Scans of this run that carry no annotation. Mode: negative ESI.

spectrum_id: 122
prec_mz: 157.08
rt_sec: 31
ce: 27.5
ms2:
  - [58.22, 2]
  - [94.98, 1]
  - [97.12, 1]
  - [110.83, 1]
  - [112.01, 2]
  - [113.08, 9]
  - [138.15, 2]
  - [139.12, 3]
  - [140.07, 1]
  - [157.01, 100]

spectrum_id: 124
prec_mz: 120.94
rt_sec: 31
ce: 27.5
ms2:
  - [77.03, 2]
  - [120.85, 100]

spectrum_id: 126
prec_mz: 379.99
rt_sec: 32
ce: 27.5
ms2:
  - [158.94, 15]
  - [264.04, 5]
  - [281.98, 100]
  - [283.05, 15]
  - [292.11, 3]
  - [334.92, 4]
  - [336.02, 10]
  - [361.02, 3]
  - [361.97, 14]
  - [362.87, 6]

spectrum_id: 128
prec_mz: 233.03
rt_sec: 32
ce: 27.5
ms2:
  - [127.08, 2]
  - [144.94, 100]
  - [171.01, 20]
  - [214.97, 6]

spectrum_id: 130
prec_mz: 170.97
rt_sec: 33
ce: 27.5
ms2:
  - [127.04, 100]
  - [171.12, 3]

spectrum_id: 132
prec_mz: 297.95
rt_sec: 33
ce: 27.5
ms2:
  - [139.98, 2]
  - [156.91, 29]
  - [236.06, 20]
  - [280.06, 100]

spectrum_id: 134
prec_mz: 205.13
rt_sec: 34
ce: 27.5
ms2:
  - [124.94, 100]
  - [125.98, 2]
  - [160.99, 5]
  - [186.92, 60]
  - [187.95, 4]

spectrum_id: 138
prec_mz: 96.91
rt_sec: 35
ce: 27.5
ms2:
  - [79.03, 1]
  - [96.98, 100]

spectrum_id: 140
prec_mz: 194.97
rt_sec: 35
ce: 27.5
ms2:
  - [96.88, 5]
  - [176.89, 100]

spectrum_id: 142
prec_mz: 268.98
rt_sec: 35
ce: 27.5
ms2:
  - [171.01, 100]
  - [250.93, 3]

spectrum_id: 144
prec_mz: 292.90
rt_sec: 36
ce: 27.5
ms2:
  - [195.01, 100]

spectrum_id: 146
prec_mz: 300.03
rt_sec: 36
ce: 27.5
ms2:
  - [96.89, 44]
  - [181.02, 3]
  - [183.98, 8]
  - [198.98, 100]
  - [200.95, 4]
  - [264.07, 11]
  - [282.04, 78]

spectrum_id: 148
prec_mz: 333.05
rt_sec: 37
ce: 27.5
ms2:
  - [152.94, 100]
  - [240.94, 37]

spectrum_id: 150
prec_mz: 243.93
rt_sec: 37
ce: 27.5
ms2:
  - [96.88, 100]
  - [145.97, 17]
  - [168.04, 2]
  - [179.96, 2]
  - [181.24, 26]
  - [182.00, 61]
  - [197.11, 2]
  - [198.64, 12]
  - [199.71, 63]

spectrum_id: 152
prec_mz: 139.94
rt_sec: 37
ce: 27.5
ms2:
  - [78.86, 100]
  - [139.95, 67]

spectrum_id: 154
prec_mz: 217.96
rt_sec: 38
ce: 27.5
ms2:
  - [168.10, 100]

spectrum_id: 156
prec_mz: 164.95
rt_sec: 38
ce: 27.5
ms2:
  - [74.97, 7]
  - [85.03, 3]
  - [99.02, 3]
  - [124.03, 4]
  - [128.93, 38]
  - [146.09, 4]
  - [147.01, 100]
  - [164.94, 11]

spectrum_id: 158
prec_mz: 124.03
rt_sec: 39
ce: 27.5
ms2:
  - [124.12, 100]

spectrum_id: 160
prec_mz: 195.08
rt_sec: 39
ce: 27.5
ms2:
  - [98.96, 5]
  - [129.04, 100]
  - [159.01, 15]
  - [177.00, 34]

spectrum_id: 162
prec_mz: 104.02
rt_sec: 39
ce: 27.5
ms2:
  - [73.98, 1]
  - [104.06, 100]

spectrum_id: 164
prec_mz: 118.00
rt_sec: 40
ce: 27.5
ms2:
  - [72.89, 1]
  - [73.98, 6]
  - [89.02, 1]
  - [118.03, 100]

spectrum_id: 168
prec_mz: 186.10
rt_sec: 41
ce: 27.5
ms2:
  - [90.92, 15]
  - [91.98, 24]
  - [118.10, 15]
  - [122.96, 16]
  - [123.97, 32]
  - [147.01, 48]
  - [148.02, 42]
  - [165.99, 41]
  - [166.98, 100]
  - [168.05, 38]

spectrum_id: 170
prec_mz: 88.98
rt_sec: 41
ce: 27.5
ms2:
  - [58.98, 11]
  - [70.94, 16]
  - [88.95, 100]

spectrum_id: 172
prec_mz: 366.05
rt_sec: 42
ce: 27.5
ms2:
  - [160.90, 5]
  - [178.90, 100]
  - [184.06, 6]
  - [185.03, 28]
  - [185.94, 15]
  - [246.10, 7]
  - [275.12, 8]
  - [276.11, 7]
  - [305.97, 7]
  - [320.89, 5]

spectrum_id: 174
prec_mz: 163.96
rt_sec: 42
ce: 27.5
ms2:
  - [62.90, 69]
  - [99.94, 100]
  - [117.99, 3]
  - [145.03, 2]
  - [163.99, 17]

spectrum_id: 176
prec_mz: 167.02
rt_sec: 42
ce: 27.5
ms2:
  - [123.98, 30]
  - [124.92, 1]
  - [167.03, 100]

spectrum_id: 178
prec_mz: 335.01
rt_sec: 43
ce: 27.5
ms2:
  - [167.14, 100]

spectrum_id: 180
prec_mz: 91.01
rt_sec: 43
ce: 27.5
ms2:
  - [59.00, 2]
  - [70.94, 3]
  - [89.05, 2]
  - [90.94, 100]

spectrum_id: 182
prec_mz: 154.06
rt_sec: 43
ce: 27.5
ms2:
  - [93.06, 1]
  - [108.97, 1]
  - [110.15, 1]
  - [136.01, 12]
  - [136.99, 13]
  - [154.15, 100]

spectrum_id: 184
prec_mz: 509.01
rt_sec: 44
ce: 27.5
ms2:
  - [167.06, 100]

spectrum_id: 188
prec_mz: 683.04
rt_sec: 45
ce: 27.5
ms2:
  - [221.07, 4]
  - [280.93, 6]
  - [323.16, 4]
  - [340.40, 12]
  - [341.02, 100]
  - [502.83, 8]
  - [520.97, 2]
  - [604.72, 4]
  - [622.51, 5]
  - [623.13, 10]

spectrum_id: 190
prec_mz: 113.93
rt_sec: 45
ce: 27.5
ms2:
  - [114.09, 100]

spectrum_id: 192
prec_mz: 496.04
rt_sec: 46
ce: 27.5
ms2:
  - [153.93, 100]
  - [160.97, 7]
  - [179.01, 6]
  - [280.85, 3]
  - [340.93, 17]

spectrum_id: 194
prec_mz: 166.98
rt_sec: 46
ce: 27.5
ms2:
  - [101.97, 1]
  - [106.91, 6]
  - [122.83, 2]
  - [123.99, 33]
  - [125.01, 1]
  - [166.89, 100]

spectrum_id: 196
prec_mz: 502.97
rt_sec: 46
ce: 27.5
ms2:
  - [178.98, 12]
  - [221.10, 18]
  - [262.91, 17]
  - [280.78, 29]
  - [400.91, 2]
  - [425.02, 100]
  - [442.84, 4]
  - [467.02, 3]
  - [484.88, 67]

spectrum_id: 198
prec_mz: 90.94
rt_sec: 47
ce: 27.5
ms2:
  - [59.05, 2]
  - [70.95, 3]
  - [88.92, 2]
  - [91.06, 100]

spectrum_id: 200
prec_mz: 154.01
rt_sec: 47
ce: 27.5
ms2:
  - [71.94, 1]
  - [93.01, 1]
  - [107.93, 1]
  - [108.99, 4]
  - [110.00, 3]
  - [118.00, 2]
  - [135.95, 28]
  - [136.92, 30]
  - [138.08, 1]
  - [153.96, 100]

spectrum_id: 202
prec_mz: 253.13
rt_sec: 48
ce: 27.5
ms2:
  - [89.00, 28]
  - [91.00, 12]
  - [100.91, 42]
  - [112.95, 28]
  - [118.89, 41]
  - [130.88, 14]
  - [142.98, 48]
  - [160.91, 51]
  - [178.47, 11]
  - [179.08, 100]

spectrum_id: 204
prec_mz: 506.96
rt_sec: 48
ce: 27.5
ms2:
  - [253.07, 100]

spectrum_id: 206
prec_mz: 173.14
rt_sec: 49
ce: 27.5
ms2:
  - [113.05, 2]
  - [129.13, 3]
  - [130.98, 100]
  - [155.02, 7]
  - [156.03, 3]
  - [173.01, 27]

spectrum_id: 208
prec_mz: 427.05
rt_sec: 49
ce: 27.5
ms2:
  - [131.00, 4]
  - [173.19, 100]

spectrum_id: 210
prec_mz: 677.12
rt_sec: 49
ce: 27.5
ms2:
  - [221.07, 6]
  - [280.91, 6]
  - [323.21, 5]
  - [341.01, 44]
  - [383.11, 4]
  - [424.32, 3]
  - [425.02, 22]
  - [442.84, 4]
  - [484.81, 8]
  - [502.95, 100]

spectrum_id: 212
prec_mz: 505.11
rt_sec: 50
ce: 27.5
ms2:
  - [178.97, 33]
  - [179.98, 16]
  - [281.96, 10]
  - [323.13, 17]
  - [324.08, 31]
  - [340.98, 59]
  - [341.93, 100]
  - [425.11, 13]
  - [425.99, 32]
  - [485.86, 15]

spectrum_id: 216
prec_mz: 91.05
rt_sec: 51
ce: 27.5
ms2:
  - [59.07, 6]
  - [70.91, 8]
  - [88.88, 4]
  - [90.87, 100]

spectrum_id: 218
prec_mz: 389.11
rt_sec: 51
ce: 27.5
ms2:
  - [165.02, 50]
  - [285.05, 34]
  - [328.02, 16]
  - [372.12, 100]

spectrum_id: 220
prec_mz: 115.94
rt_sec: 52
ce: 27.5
ms2:
  - [116.10, 100]

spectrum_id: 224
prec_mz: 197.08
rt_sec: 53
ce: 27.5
ms2:
  - [134.00, 5]
  - [153.90, 100]
  - [154.98, 5]
  - [164.89, 50]
  - [178.12, 3]
  - [179.03, 4]

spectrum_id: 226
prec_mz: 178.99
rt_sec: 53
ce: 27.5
ms2:
  - [135.01, 1]
  - [135.94, 28]
  - [136.97, 2]
  - [150.97, 2]
  - [160.97, 2]
  - [178.97, 100]

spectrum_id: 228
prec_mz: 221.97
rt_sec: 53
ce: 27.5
ms2:
  - [64.00, 3]
  - [78.95, 91]
  - [96.84, 2]
  - [141.99, 5]
  - [162.88, 2]
  - [177.17, 3]
  - [178.01, 4]
  - [179.93, 100]
  - [204.06, 4]

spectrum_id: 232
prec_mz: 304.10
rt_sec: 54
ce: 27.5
ms2:
  - [110.03, 5]
  - [148.95, 5]
  - [177.98, 3]
  - [180.03, 3]
  - [222.05, 5]
  - [224.01, 100]
  - [225.01, 10]
  - [259.95, 4]

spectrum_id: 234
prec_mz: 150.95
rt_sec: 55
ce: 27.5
ms2:
  - [108.02, 3]
  - [151.10, 100]

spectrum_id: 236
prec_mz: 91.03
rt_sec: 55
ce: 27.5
ms2:
  - [59.05, 6]
  - [70.97, 10]
  - [88.96, 5]
  - [90.94, 100]

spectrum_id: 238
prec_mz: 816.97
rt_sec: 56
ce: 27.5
ms2:
  - [323.12, 3]
  - [341.03, 12]
  - [424.87, 4]
  - [503.08, 31]
  - [545.32, 10]
  - [586.95, 10]
  - [604.37, 3]
  - [605.02, 20]
  - [647.03, 3]
  - [664.98, 100]

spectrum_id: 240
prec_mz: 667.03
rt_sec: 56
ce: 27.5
ms2:
  - [341.06, 80]
  - [341.99, 41]
  - [424.97, 16]
  - [425.87, 16]
  - [502.99, 78]
  - [504.06, 100]
  - [546.19, 17]
  - [588.11, 24]
  - [605.34, 18]
  - [606.03, 29]

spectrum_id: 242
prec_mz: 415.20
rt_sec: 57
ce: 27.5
ms2:
  - [130.90, 8]
  - [143.01, 22]
  - [148.93, 4]
  - [160.93, 21]
  - [178.86, 100]
  - [221.04, 10]
  - [235.03, 14]
  - [253.10, 49]
  - [263.16, 5]
  - [281.04, 3]

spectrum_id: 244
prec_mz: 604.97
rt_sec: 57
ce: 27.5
ms2:
  - [187.39, 26]
  - [188.08, 10]
  - [385.18, 13]
  - [415.32, 48]
  - [502.39, 9]
  - [503.12, 100]
  - [518.88, 7]
  - [545.42, 42]
  - [586.04, 9]
  - [587.02, 20]

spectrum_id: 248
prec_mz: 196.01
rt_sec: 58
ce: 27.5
ms2:
  - [71.99, 2]
  - [78.94, 23]
  - [134.00, 6]
  - [134.98, 37]
  - [151.97, 56]
  - [178.98, 100]

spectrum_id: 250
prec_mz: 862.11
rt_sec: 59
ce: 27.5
ms2:
  - [340.94, 9]
  - [424.89, 4]
  - [502.94, 27]
  - [545.21, 10]
  - [587.18, 17]
  - [604.57, 12]
  - [605.30, 12]
  - [646.99, 7]
  - [665.02, 100]
  - [763.20, 4]

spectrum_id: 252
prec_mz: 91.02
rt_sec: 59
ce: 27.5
ms2:
  - [58.94, 7]
  - [70.96, 10]
  - [88.92, 4]
  - [90.89, 100]

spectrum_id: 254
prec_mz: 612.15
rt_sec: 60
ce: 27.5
ms2:
  - [194.96, 6]
  - [196.01, 100]
  - [415.12, 27]

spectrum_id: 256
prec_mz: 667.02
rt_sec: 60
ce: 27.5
ms2:
  - [340.88, 48]
  - [342.06, 11]
  - [383.08, 11]
  - [424.87, 10]
  - [442.92, 9]
  - [485.14, 11]
  - [502.98, 100]
  - [504.05, 29]
  - [586.92, 10]
  - [604.84, 9]

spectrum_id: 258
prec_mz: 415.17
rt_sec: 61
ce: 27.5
ms2:
  - [130.90, 3]
  - [143.02, 10]
  - [160.97, 14]
  - [179.03, 100]
  - [221.09, 29]
  - [235.05, 9]
  - [253.14, 9]
  - [281.06, 9]
  - [323.15, 8]
  - [341.05, 9]

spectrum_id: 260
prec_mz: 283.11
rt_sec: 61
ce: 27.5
ms2:
  - [150.93, 100]
  - [152.00, 6]

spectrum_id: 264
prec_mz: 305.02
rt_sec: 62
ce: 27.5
ms2:
  - [110.92, 100]

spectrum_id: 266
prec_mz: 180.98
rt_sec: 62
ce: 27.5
ms2:
  - [122.00, 5]
  - [136.86, 5]
  - [137.99, 62]
  - [138.94, 2]
  - [180.96, 100]

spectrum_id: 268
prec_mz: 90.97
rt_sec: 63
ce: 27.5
ms2:
  - [58.92, 7]
  - [70.94, 8]
  - [88.94, 6]
  - [90.98, 100]

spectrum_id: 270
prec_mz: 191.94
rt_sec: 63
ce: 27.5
ms2:
  - [147.93, 100]

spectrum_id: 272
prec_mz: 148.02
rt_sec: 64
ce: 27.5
ms2:
  - [92.09, 1]
  - [104.08, 1]
  - [118.98, 5]
  - [120.00, 4]
  - [121.02, 1]
  - [130.03, 1]
  - [148.01, 100]

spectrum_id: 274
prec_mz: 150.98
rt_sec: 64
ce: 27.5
ms2:
  - [50.13, 31]
  - [100.01, 28]
  - [150.96, 100]

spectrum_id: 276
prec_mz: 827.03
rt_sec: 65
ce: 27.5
ms2:
  - [323.05, 100]
  - [443.13, 6]
  - [502.87, 31]
  - [545.14, 17]
  - [587.02, 42]
  - [605.08, 7]
  - [664.98, 74]
  - [707.23, 23]
  - [749.15, 31]
  - [766.93, 12]

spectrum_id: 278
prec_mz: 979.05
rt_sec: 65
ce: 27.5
ms2:
  - [323.10, 9]
  - [502.80, 3]
  - [587.08, 4]
  - [664.94, 22]
  - [707.32, 3]
  - [749.06, 7]
  - [767.05, 6]
  - [827.00, 100]

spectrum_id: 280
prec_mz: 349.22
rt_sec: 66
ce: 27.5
ms2:
  - [145.06, 4]
  - [186.99, 70]
  - [259.12, 100]
  - [289.12, 4]
  - [313.21, 2]
  - [331.23, 3]

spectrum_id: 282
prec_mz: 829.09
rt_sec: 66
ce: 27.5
ms2:
  - [323.07, 24]
  - [340.94, 17]
  - [502.93, 50]
  - [504.03, 11]
  - [545.26, 13]
  - [586.98, 24]
  - [604.98, 23]
  - [664.95, 100]
  - [666.03, 31]
  - [749.14, 16]

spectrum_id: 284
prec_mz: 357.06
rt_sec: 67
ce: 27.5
ms2:
  - [277.13, 100]
  - [278.17, 14]

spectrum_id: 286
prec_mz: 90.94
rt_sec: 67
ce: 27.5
ms2:
  - [58.98, 6]
  - [70.99, 8]
  - [88.92, 4]
  - [90.92, 100]

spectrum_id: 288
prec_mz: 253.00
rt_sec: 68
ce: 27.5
ms2:
  - [120.93, 100]

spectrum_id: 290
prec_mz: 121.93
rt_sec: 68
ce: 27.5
ms2:
  - [77.94, 7]
  - [121.98, 100]

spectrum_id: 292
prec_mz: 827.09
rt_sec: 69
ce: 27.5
ms2:
  - [340.96, 12]
  - [383.17, 6]
  - [442.91, 11]
  - [485.05, 6]
  - [502.97, 57]
  - [587.03, 12]
  - [665.02, 100]
  - [707.19, 9]
  - [749.05, 38]
  - [767.17, 15]

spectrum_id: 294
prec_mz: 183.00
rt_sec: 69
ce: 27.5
ms2:
  - [164.92, 100]

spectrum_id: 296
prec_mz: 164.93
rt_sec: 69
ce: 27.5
ms2:
  - [121.10, 2]
  - [137.02, 76]
  - [137.99, 4]
  - [148.92, 3]
  - [164.94, 100]

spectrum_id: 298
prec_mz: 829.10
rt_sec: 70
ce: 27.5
ms2:
  - [323.10, 25]
  - [502.98, 50]
  - [503.98, 21]
  - [586.91, 18]
  - [665.01, 100]
  - [666.04, 71]
  - [748.95, 21]
  - [750.10, 20]
  - [767.00, 19]
  - [768.05, 10]

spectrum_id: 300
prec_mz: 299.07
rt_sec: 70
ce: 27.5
ms2:
  - [167.03, 100]
  - [168.02, 3]

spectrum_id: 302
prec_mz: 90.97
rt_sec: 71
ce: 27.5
ms2:
  - [58.97, 7]
  - [70.97, 10]
  - [89.04, 4]
  - [90.92, 100]

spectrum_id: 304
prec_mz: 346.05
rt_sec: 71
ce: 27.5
ms2:
  - [210.91, 100]

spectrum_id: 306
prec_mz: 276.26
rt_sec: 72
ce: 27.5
ms2:
  - [100.97, 38]
  - [113.94, 35]
  - [144.88, 3]
  - [156.17, 3]
  - [160.95, 91]
  - [185.94, 100]
  - [216.03, 13]
  - [257.39, 4]
  - [258.11, 11]
  - [259.13, 3]

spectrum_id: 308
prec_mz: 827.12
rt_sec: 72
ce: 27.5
ms2:
  - [340.92, 22]
  - [485.01, 4]
  - [502.97, 56]
  - [545.13, 14]
  - [587.04, 14]
  - [604.89, 17]
  - [665.11, 100]
  - [707.17, 15]
  - [749.04, 30]
  - [767.00, 24]

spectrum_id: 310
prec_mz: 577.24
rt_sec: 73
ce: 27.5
ms2:
  - [178.85, 25]
  - [221.08, 25]
  - [253.13, 9]
  - [281.02, 9]
  - [341.11, 20]
  - [383.14, 100]
  - [384.26, 10]
  - [397.08, 55]
  - [415.16, 29]
  - [442.80, 9]

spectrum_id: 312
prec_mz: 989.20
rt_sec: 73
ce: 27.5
ms2:
  - [323.05, 18]
  - [502.86, 10]
  - [587.26, 9]
  - [664.59, 14]
  - [665.21, 30]
  - [707.14, 14]
  - [749.13, 10]
  - [767.13, 8]
  - [827.15, 100]
  - [911.23, 10]

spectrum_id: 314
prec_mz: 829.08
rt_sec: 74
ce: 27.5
ms2:
  - [340.97, 12]
  - [503.03, 53]
  - [504.14, 18]
  - [586.93, 14]
  - [604.85, 9]
  - [665.06, 100]
  - [666.15, 39]
  - [749.08, 24]
  - [750.10, 14]
  - [767.06, 16]

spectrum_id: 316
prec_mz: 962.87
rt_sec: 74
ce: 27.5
ms2:
  - [340.29, 6]
  - [681.62, 4]
  - [749.26, 8]
  - [766.96, 29]
  - [794.21, 4]
  - [826.99, 100]
  - [852.25, 6]
  - [885.08, 6]
  - [895.07, 9]
  - [944.84, 5]

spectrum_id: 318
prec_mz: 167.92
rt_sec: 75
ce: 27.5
ms2:
  - [123.95, 100]
  - [147.97, 68]
  - [167.97, 3]

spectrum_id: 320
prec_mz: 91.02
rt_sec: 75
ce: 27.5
ms2:
  - [59.03, 6]
  - [70.96, 10]
  - [88.89, 6]
  - [90.88, 100]

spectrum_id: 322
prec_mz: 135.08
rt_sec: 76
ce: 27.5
ms2:
  - [91.09, 3]
  - [92.02, 4]
  - [134.93, 100]

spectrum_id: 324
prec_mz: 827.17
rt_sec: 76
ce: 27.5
ms2:
  - [341.00, 13]
  - [442.81, 12]
  - [485.17, 13]
  - [502.98, 61]
  - [586.86, 22]
  - [665.03, 100]
  - [707.21, 13]
  - [749.09, 60]
  - [767.16, 17]
  - [809.06, 15]

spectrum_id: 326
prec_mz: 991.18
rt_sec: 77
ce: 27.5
ms2:
  - [485.16, 46]
  - [486.21, 43]
  - [606.09, 14]
  - [665.02, 25]
  - [666.04, 47]
  - [750.08, 23]
  - [827.20, 38]
  - [828.04, 100]
  - [870.35, 12]
  - [912.13, 34]

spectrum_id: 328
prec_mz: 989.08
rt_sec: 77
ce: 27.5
ms2:
  - [383.22, 9]
  - [485.14, 81]
  - [604.97, 21]
  - [665.10, 54]
  - [707.26, 11]
  - [749.11, 23]
  - [766.99, 7]
  - [827.11, 100]
  - [869.24, 6]
  - [911.13, 21]

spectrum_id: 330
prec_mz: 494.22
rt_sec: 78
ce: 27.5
ms2:
  - [160.94, 75]
  - [372.22, 5]
  - [434.23, 29]
  - [449.16, 12]
  - [450.13, 6]
  - [455.20, 87]
  - [463.33, 9]
  - [464.09, 100]
  - [475.22, 9]
  - [485.08, 31]

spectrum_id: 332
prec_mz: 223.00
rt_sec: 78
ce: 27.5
ms2:
  - [205.03, 27]
  - [206.00, 100]

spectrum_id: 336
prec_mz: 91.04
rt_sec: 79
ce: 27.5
ms2:
  - [59.03, 9]
  - [70.86, 10]
  - [88.85, 5]
  - [90.94, 100]

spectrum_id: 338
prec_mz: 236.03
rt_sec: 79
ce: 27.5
ms2:
  - [148.01, 81]
  - [174.12, 14]
  - [190.98, 14]
  - [191.96, 100]
  - [193.02, 3]
  - [220.17, 3]

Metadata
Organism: Rattus norvegicus
Instrument: Thermo Q Exactive Orbitrap
Preparation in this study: Brain hemisphere flash frozen in liquid nitrogen; reversed phase ACE Excel 2 C18-PFP column (100 x 2.1 mm, 2 um); Thermo Q Exactive Orbitrap, positive and negative modes.
Study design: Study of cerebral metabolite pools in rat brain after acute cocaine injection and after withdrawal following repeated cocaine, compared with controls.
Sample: material: brain tissue; method: negative mode, reversed phase C18-PFP; chromatography: Reversed phase; ACE Excel 2 C18-PFP (100 x 2.1mm, 2um)
Dataset: Cocaine administration and withdrawal
Accession: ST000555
